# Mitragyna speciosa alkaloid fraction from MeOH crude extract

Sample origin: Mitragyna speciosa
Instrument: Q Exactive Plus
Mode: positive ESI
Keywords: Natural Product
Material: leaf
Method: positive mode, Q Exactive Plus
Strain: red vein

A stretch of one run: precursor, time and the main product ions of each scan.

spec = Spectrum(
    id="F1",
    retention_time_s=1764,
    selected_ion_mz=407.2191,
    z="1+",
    data={75.0442: 53, 80.9483: 78, 85.0530: 55, 107.9669: 142, 115.1487: 52, 200.1054: 53, 206.1173: 62, 211.8673: 52, 405.7115: 98, 407.2190: 999}
)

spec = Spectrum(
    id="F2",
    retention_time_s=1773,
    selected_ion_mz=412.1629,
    data={75.0443: 54, 111.0243: 41, 117.1248: 39, 126.0522: 35, 174.0909: 60, 229.0976: 236, 251.1179: 87, 252.8118: 41, 265.1320: 44, 266.1412: 524, 267.1438: 70, 291.1131: 92, 293.1281: 999, 294.1317: 231, 298.1019: 84, 305.1104: 103, 313.1263: 231, 329.1400: 99, 335.1384: 82, 351.1329: 122, 352.1364: 95, 353.1471: 177, 356.1642: 58, 363.1321: 64, 367.1638: 55, 381.1839: 69, 395.1593: 103, 412.1613: 580}
)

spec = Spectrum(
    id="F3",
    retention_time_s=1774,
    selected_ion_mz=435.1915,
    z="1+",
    data={371.1388: 61, 373.1173: 168, 374.1216: 49, 387.1337: 154, 388.1388: 79, 403.1650: 999, 404.1682: 315, 405.1716: 31, 435.1913: 600}
)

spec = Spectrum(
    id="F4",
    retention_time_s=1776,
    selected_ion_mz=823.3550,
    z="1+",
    data={59.0036: 49, 165.0503: 54, 174.0912: 191, 199.0199: 55, 201.1030: 113, 222.7927: 52, 229.0969: 866, 230.1009: 139, 238.1108: 56, 244.1831: 48, 260.9802: 52, 271.1438: 162, 285.1597: 55, 295.1056: 59, 305.1616: 59, 389.1848: 161, 393.1802: 81, 405.1792: 76, 420.2066: 168, 421.2083: 252, 449.2066: 438, 450.2113: 145, 510.5413: 60, 779.3589: 191, 780.3649: 89, 823.3522: 999}
)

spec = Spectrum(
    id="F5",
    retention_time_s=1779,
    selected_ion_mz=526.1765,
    data={118.0170: 15, 144.0806: 163, 163.0391: 50, 177.0543: 18, 191.0695: 18, 197.1070: 24, 213.7542: 15, 239.1180: 16, 249.1117: 39, 311.0902: 28, 339.1697: 69, 343.1155: 48, 387.1718: 18, 472.1977: 22, 487.1823: 34, 502.2093: 279, 503.2132: 112, 504.2144: 26, 524.2201: 107, 526.1757: 999}
)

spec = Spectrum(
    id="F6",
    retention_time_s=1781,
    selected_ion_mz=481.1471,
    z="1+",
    data={58.9701: 28, 60.0864: 32, 92.9367: 35, 106.8644: 32, 140.9147: 39, 152.9288: 30, 207.0654: 199, 220.9348: 42, 481.1461: 999}
)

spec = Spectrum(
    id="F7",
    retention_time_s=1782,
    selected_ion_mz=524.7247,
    data={81.9745: 39, 91.0547: 48, 144.0805: 503, 145.0844: 49, 163.0386: 56, 170.0960: 48, 171.0907: 51, 191.0710: 49, 249.1116: 58, 253.9715: 44, 311.0894: 113, 322.1505: 47, 333.1311: 51, 337.1551: 72, 339.1713: 200, 340.1730: 53, 343.1163: 127, 458.1855: 68, 459.1905: 76, 464.1383: 52, 472.1954: 77, 474.2118: 53, 487.1836: 156, 502.2095: 999, 503.2119: 390, 504.2161: 101, 523.2088: 61, 524.7247: 665}
)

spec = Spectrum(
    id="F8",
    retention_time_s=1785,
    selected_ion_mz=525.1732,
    data={65.8991: 27, 75.0659: 27, 124.0795: 27, 144.0807: 433, 145.0832: 61, 170.0956: 48, 191.0691: 47, 197.1063: 79, 289.0272: 30, 311.0891: 59, 337.1511: 42, 338.1571: 44, 339.1710: 148, 340.1719: 43, 343.1151: 115, 379.1644: 41, 458.1798: 40, 459.1869: 42, 472.1931: 64, 473.1987: 48, 474.2108: 35, 486.1743: 44, 487.1814: 109, 502.2096: 804, 503.2122: 298, 504.2079: 57, 518.2335: 31, 525.1667: 999}
)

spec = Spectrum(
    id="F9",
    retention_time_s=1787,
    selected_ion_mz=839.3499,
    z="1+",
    data={174.0912: 117, 184.0757: 40, 186.0917: 53, 199.0865: 62, 200.0712: 70, 201.1021: 106, 214.0742: 48, 229.0971: 999, 230.1007: 110, 279.1519: 39, 283.1438: 77, 299.1386: 58, 307.1440: 39, 311.1402: 44, 329.1478: 41, 331.1426: 61, 339.1701: 863, 340.1728: 160, 349.1548: 96, 365.1849: 42, 367.1271: 75, 371.1595: 116, 381.1807: 88, 395.1970: 93, 397.2121: 166, 409.2106: 46, 423.1910: 220, 424.1939: 73, 443.1442: 100, 465.2018: 43, 563.2793: 41, 777.3470: 99, 778.3592: 46, 795.3475: 98, 796.3660: 49, 839.3517: 591}
)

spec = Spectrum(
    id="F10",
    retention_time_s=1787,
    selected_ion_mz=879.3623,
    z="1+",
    data={97.8816: 38, 123.1011: 41, 149.0239: 53, 155.0697: 83, 160.9180: 39, 193.0502: 47, 205.1640: 43, 286.0763: 49, 338.6554: 45, 427.1987: 54, 645.9434: 72, 707.2769: 53, 879.3583: 999}
)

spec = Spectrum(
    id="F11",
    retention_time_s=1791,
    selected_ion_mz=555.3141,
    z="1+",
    data={88.0565: 9, 129.0545: 9, 193.0496: 10, 200.1079: 10, 206.8006: 7, 213.9564: 6, 323.1819: 14, 379.1397: 8, 398.9289: 9, 469.2389: 19, 502.2042: 11, 553.7473: 19, 555.3136: 999}
)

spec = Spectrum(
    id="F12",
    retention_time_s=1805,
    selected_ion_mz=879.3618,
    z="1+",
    data={125.8697: 48, 127.9638: 48, 155.0706: 97, 163.0399: 51, 193.0491: 103, 285.8877: 49, 317.0784: 55, 429.1740: 83, 455.1870: 52, 663.2556: 143, 862.3820: 54, 879.3622: 999}
)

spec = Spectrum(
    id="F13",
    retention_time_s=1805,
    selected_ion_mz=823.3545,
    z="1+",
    data={68.0503: 44, 90.0046: 42, 126.0656: 45, 174.0910: 61, 215.0804: 112, 227.1162: 76, 229.0975: 450, 271.1440: 103, 281.1284: 73, 295.0727: 135, 297.1229: 500, 298.1278: 73, 307.3052: 54, 309.1226: 109, 325.1172: 183, 341.1486: 302, 382.1835: 53, 389.0683: 62, 389.1892: 55, 391.1252: 68, 397.2121: 999, 398.2162: 275, 415.2228: 204, 427.1500: 122, 428.1510: 59, 449.2039: 88, 584.0167: 58, 645.9625: 81, 779.3654: 76, 823.3492: 528}
)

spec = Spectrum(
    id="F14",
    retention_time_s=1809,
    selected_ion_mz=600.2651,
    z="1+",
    data={55.0546: 44, 83.0492: 61, 111.0442: 197, 115.0754: 66, 129.0548: 56, 143.0695: 42, 155.0701: 451, 156.0735: 41, 161.0805: 38, 163.0387: 322, 164.0423: 42, 187.0963: 787, 188.1001: 78, 207.0651: 999, 208.0683: 155, 379.1382: 62, 423.1649: 171, 423.2227: 34, 424.1686: 41, 600.2619: 48}
)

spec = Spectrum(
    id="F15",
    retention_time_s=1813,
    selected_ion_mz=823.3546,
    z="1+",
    data={173.0837: 36, 174.0911: 142, 199.0869: 72, 201.1022: 112, 214.0733: 37, 229.0970: 999, 230.0997: 116, 271.1443: 272, 272.1469: 39, 283.1451: 33, 333.1599: 61, 334.1295: 32, 345.1596: 31, 377.1860: 49, 389.1850: 124, 393.1806: 38, 397.2129: 32, 403.1663: 62, 407.1964: 37, 409.2109: 65, 417.1821: 50, 420.2043: 70, 421.2124: 106, 422.2143: 37, 431.2321: 44, 449.2085: 263, 450.2108: 76, 463.2608: 75, 495.2131: 117, 496.2155: 47, 497.2256: 35, 503.2541: 68, 563.2724: 32, 779.3633: 257, 780.3716: 119, 823.3544: 821}
)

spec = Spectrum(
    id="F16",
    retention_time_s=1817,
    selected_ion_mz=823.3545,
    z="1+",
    data={174.0909: 145, 199.0865: 54, 201.1023: 130, 214.0744: 34, 229.0969: 999, 230.1008: 132, 251.1184: 45, 271.1438: 295, 283.1442: 53, 299.1393: 33, 333.1604: 44, 334.1289: 68, 377.1864: 46, 389.1862: 119, 390.1913: 37, 393.1812: 68, 403.1641: 98, 405.1831: 39, 407.1957: 52, 409.2126: 81, 417.1818: 35, 420.2042: 92, 421.2111: 121, 422.2163: 38, 431.2342: 48, 447.1920: 61, 449.2070: 295, 450.2095: 100, 463.2574: 133, 495.2117: 130, 496.2191: 43, 503.2542: 86, 779.3632: 318, 780.3678: 184, 781.3676: 33, 823.3539: 944}
)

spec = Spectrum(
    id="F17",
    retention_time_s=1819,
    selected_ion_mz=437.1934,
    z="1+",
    data={60.0291: 18, 106.1254: 21, 149.1639: 28, 158.2056: 22, 210.1849: 23, 305.1659: 41, 333.1608: 29, 356.6545: 24, 404.2338: 283, 405.2350: 99, 426.7744: 26, 437.1937: 999}
)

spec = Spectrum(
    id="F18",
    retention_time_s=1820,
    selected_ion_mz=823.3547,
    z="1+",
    data={174.0911: 142, 199.0866: 50, 200.0715: 36, 201.1017: 105, 214.0742: 43, 229.0970: 999, 230.1004: 130, 271.1437: 311, 272.1482: 55, 283.1445: 60, 305.1668: 41, 333.1604: 49, 334.1322: 58, 345.1608: 48, 377.1871: 63, 389.1862: 116, 390.1911: 47, 393.1809: 41, 403.1634: 77, 404.1691: 36, 405.1812: 65, 407.1974: 52, 409.2127: 66, 417.1811: 52, 420.2077: 73, 421.2120: 164, 431.2330: 59, 449.2071: 258, 450.2127: 81, 463.2583: 101, 495.2137: 136, 496.2205: 45, 503.2545: 90, 779.3635: 302, 780.3644: 173, 823.3546: 982}
)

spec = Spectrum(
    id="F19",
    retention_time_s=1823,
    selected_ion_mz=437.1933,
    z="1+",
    data={71.9542: 20, 80.9478: 31, 113.8863: 22, 213.2139: 21, 265.7131: 23, 272.7872: 22, 309.1998: 22, 404.2315: 54, 435.1887: 107, 437.1929: 999}
)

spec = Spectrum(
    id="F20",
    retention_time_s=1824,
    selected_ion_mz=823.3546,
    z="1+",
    data={174.0912: 146, 199.0872: 49, 201.1022: 97, 214.0746: 53, 229.0972: 994, 230.0995: 122, 251.1186: 43, 271.1442: 284, 272.1468: 44, 283.1451: 41, 299.1399: 37, 305.1653: 38, 333.1225: 34, 333.1599: 41, 334.1322: 76, 345.1609: 47, 377.1865: 53, 389.1852: 115, 393.1806: 52, 403.1650: 87, 405.1819: 64, 407.1974: 48, 409.2138: 65, 420.2053: 80, 421.2133: 124, 422.2138: 44, 449.2072: 280, 450.2109: 78, 461.2062: 34, 463.2587: 100, 495.2131: 147, 503.2554: 68, 504.2592: 36, 779.3653: 359, 780.3683: 160, 823.3544: 999}
)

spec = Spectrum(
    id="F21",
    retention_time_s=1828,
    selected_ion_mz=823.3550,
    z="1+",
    data={174.0911: 158, 187.0968: 34, 199.0866: 64, 201.1023: 97, 214.0747: 52, 229.0970: 973, 230.1006: 135, 271.1440: 234, 272.1478: 55, 283.1439: 35, 333.1606: 31, 334.1321: 63, 345.1596: 37, 377.1844: 63, 389.1866: 93, 393.1818: 45, 403.1661: 64, 405.1786: 47, 407.1983: 50, 409.2110: 85, 417.1804: 46, 420.2065: 54, 421.2126: 132, 422.2166: 36, 447.1918: 32, 449.2074: 242, 450.2125: 44, 463.2579: 119, 479.2190: 42, 495.2121: 163, 496.2171: 38, 497.2290: 39, 503.2574: 91, 779.3640: 340, 780.3662: 182, 823.3536: 999}
)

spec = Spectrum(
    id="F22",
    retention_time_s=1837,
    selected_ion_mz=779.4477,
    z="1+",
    data={62.0612: 29, 109.0649: 54, 123.8702: 31, 155.0706: 33, 163.0387: 65, 167.9651: 35, 174.0909: 33, 198.1099: 32, 201.1015: 41, 227.1174: 82, 229.0969: 570, 230.1000: 78, 238.1077: 52, 267.1486: 69, 268.2151: 38, 281.1635: 40, 303.1151: 34, 307.1433: 107, 331.1435: 97, 341.1483: 85, 349.1552: 210, 350.1591: 35, 365.1855: 58, 367.1665: 75, 381.1814: 163, 395.1963: 36, 397.2124: 254, 398.2145: 70, 409.4374: 35, 421.2108: 48, 467.2535: 423, 468.2585: 175, 646.0007: 45, 747.3345: 227, 748.3348: 128, 779.4524: 999}
)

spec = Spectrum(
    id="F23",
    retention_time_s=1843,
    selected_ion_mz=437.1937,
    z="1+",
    data={75.0442: 26, 107.9668: 24, 284.9102: 24, 321.1605: 126, 437.1932: 999}
)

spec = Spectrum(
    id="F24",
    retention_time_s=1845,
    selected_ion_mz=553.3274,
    data={56.9105: 17, 108.9375: 22, 131.8499: 23, 139.1124: 46, 199.0872: 24, 200.1071: 68, 227.1181: 66, 281.1643: 52, 331.1415: 26, 349.1548: 80, 355.1570: 40, 365.1865: 31, 367.1651: 37, 381.1817: 51, 382.1861: 37, 397.2119: 86, 423.2312: 29, 439.2234: 72, 440.2249: 30, 456.7490: 24, 502.2104: 165, 503.2135: 41, 553.3271: 999}
)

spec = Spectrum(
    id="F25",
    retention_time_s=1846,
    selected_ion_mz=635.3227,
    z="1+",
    data={174.0913: 30, 199.0865: 11, 207.0654: 11, 211.0860: 44, 229.0978: 17, 237.1023: 40, 253.1334: 122, 254.1372: 20, 271.1437: 11, 274.0973: 12, 359.1503: 13, 360.1718: 13, 383.1961: 34, 401.1852: 11, 423.2198: 72, 424.2230: 26, 435.1805: 55, 436.1827: 36, 451.2128: 343, 452.2161: 124, 453.2175: 18, 603.2894: 33, 604.2970: 23, 633.2477: 35, 635.3229: 999}
)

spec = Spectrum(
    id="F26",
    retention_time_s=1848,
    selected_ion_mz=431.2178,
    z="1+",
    data={75.0442: 33, 89.0599: 38, 119.0857: 105, 135.0802: 47, 267.1130: 45, 268.1197: 39, 283.1439: 999, 284.1472: 191, 285.1233: 35, 431.2159: 98}
)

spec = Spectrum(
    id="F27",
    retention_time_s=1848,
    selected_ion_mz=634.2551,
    data={111.0445: 36, 123.0809: 39, 155.0706: 48, 163.0391: 123, 174.0918: 63, 196.0776: 36, 201.1026: 45, 207.0651: 476, 208.0686: 42, 210.0797: 33, 211.0869: 93, 229.0982: 36, 237.1031: 91, 253.1334: 323, 254.1373: 32, 265.1348: 43, 359.1514: 36, 383.1964: 113, 419.2422: 30, 423.2191: 231, 424.2216: 44, 435.1816: 178, 436.1879: 75, 451.2130: 999, 452.2163: 219, 453.2080: 202, 454.2138: 70, 603.2955: 123, 634.2537: 500}
)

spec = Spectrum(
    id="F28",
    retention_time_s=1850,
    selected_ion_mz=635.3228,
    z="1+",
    data={51.0036: 12, 58.9921: 16, 88.0982: 15, 100.9414: 19, 109.8733: 15, 163.0381: 26, 174.0920: 33, 207.0662: 60, 211.0863: 20, 233.0540: 17, 237.1032: 56, 253.1334: 133, 263.0428: 20, 351.3791: 17, 367.1666: 19, 383.1978: 39, 423.2203: 88, 424.2223: 31, 435.1843: 59, 436.1901: 35, 451.2131: 381, 451.2761: 23, 452.2159: 140, 453.2152: 53, 454.2146: 35, 498.0616: 18, 602.2826: 20, 603.2958: 41, 604.3061: 27, 633.2536: 194, 635.3250: 999}
)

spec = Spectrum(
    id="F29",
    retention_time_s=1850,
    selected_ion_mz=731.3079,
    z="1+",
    data={59.0495: 57, 174.0911: 31, 201.1018: 41, 229.0971: 856, 230.1009: 130, 299.1384: 147, 369.1225: 119, 373.1172: 105, 374.1190: 53, 401.1451: 56, 403.1277: 119, 433.1758: 999, 434.1784: 319, 515.2174: 183, 516.2198: 48, 701.5698: 35, 731.3071: 629}
)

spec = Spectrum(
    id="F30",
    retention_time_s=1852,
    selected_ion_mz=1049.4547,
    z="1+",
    data={174.0919: 29, 197.1084: 49, 333.1242: 68, 334.1310: 40, 335.1380: 48, 349.1539: 120, 350.1588: 30, 365.1859: 91, 367.1642: 92, 377.1503: 101, 381.1808: 196, 382.1851: 41, 395.1969: 48, 396.2040: 31, 431.1982: 43, 501.2027: 31, 502.2103: 94, 503.2174: 110, 504.2240: 33, 531.2143: 30, 547.2437: 893, 548.2465: 292, 711.2925: 290, 712.2949: 127, 1049.4540: 999}
)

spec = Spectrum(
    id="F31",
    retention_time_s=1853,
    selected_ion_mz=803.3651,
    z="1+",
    data={135.1164: 57, 190.9934: 38, 239.1163: 62, 279.1487: 55, 308.7581: 48, 326.6602: 53, 331.1444: 49, 335.1370: 49, 347.1413: 63, 349.1537: 196, 365.1844: 71, 367.1632: 101, 381.1821: 212, 382.1829: 70, 395.1965: 231, 396.1994: 88, 397.2086: 96, 401.4026: 40, 407.1595: 47, 528.0682: 45, 554.6716: 46, 633.2715: 58, 687.3200: 96, 688.3184: 73, 803.3658: 999}
)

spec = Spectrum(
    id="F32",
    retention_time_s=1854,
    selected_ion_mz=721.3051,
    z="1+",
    data={59.0496: 22, 69.0706: 20, 89.0601: 31, 123.0424: 23, 133.0858: 29, 154.0868: 21, 163.0395: 22, 165.0856: 21, 178.1244: 20, 310.3506: 22, 576.4424: 24, 696.1406: 26, 721.3019: 999}
)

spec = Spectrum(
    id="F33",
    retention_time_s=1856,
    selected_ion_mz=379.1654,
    data={139.0200: 15, 235.0864: 20, 321.1597: 24, 322.1020: 16, 327.8651: 17, 336.1077: 19, 349.1160: 21, 349.1539: 203, 362.1256: 30, 363.1330: 278, 364.1359: 65, 377.1482: 132, 379.1648: 999}
)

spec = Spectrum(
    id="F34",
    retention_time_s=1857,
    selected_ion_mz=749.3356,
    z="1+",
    data={78.9257: 22, 142.8234: 27, 155.0700: 42, 193.0500: 65, 230.2708: 28, 281.1023: 55, 365.1837: 33, 427.7668: 29, 491.1880: 173, 492.1918: 60, 495.2566: 32, 620.8121: 29, 645.8955: 38, 645.9881: 45, 715.8469: 29, 749.3340: 999}
)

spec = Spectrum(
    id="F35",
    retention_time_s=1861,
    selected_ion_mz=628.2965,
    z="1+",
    data={69.0703: 248, 111.0442: 161, 129.0547: 41, 155.0699: 236, 163.0388: 600, 164.0422: 85, 173.0808: 350, 181.0494: 158, 207.0651: 108, 217.1066: 267, 218.1093: 34, 249.1120: 999, 250.1151: 172, 267.1221: 36, 395.1701: 94, 421.1849: 182, 483.2223: 165, 484.2279: 38}
)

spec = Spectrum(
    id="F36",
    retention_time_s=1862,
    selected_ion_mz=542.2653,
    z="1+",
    data={80.9479: 46, 121.0645: 45, 170.8878: 40, 178.1195: 45, 303.1502: 117, 305.1631: 96, 321.1606: 59, 331.1419: 63, 333.1590: 63, 390.1426: 47, 422.2235: 58, 482.2443: 89, 502.2102: 76, 503.2123: 52, 510.2391: 999, 511.2421: 391, 512.2393: 67, 540.2380: 148, 540.7365: 119, 542.2653: 997}
)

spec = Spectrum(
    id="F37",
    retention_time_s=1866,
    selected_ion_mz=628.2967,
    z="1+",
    data={69.0703: 275, 73.0956: 54, 75.0346: 45, 111.0443: 118, 155.0701: 257, 163.0388: 630, 163.0512: 81, 173.0805: 428, 181.0493: 230, 187.8451: 54, 207.0650: 87, 217.1074: 252, 249.1118: 999, 250.1154: 128, 395.1700: 146, 421.1838: 278, 483.2206: 146, 525.0066: 60}
)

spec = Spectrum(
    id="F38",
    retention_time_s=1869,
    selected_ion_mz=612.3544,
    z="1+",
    data={150.0912: 25, 177.1019: 22, 204.1127: 81, 279.1502: 37, 303.1489: 117, 305.1653: 47, 321.1593: 129, 322.1617: 27, 331.1436: 113, 332.1454: 42, 453.2645: 71, 454.2704: 31, 480.2757: 636, 481.2790: 210, 482.2791: 25, 536.3381: 227, 537.3425: 91, 552.3336: 24, 580.3269: 212, 581.3329: 96, 612.3542: 999}
)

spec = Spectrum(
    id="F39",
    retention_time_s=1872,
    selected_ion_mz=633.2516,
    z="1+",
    data={69.0703: 20, 108.8973: 12, 111.0443: 13, 155.0701: 92, 156.0741: 13, 163.0389: 50, 213.0742: 26, 217.1060: 25, 249.1125: 22, 262.1283: 13, 417.1523: 226, 418.1554: 38, 443.1686: 127, 444.1761: 25, 509.0894: 13, 509.2946: 16, 633.2516: 999}
)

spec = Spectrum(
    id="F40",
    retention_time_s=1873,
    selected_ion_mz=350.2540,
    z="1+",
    data={55.9946: 41, 56.0500: 78, 58.0230: 44, 75.0801: 46, 88.9785: 47, 105.0731: 462, 107.0529: 65, 109.0317: 188, 115.0941: 107, 133.1042: 999, 134.1068: 51, 135.0838: 185, 143.0886: 247, 171.1197: 927, 172.1217: 148, 218.1572: 144, 244.7487: 54, 283.3471: 52, 310.2343: 236, 319.1431: 117, 342.1657: 130, 350.2543: 575}
)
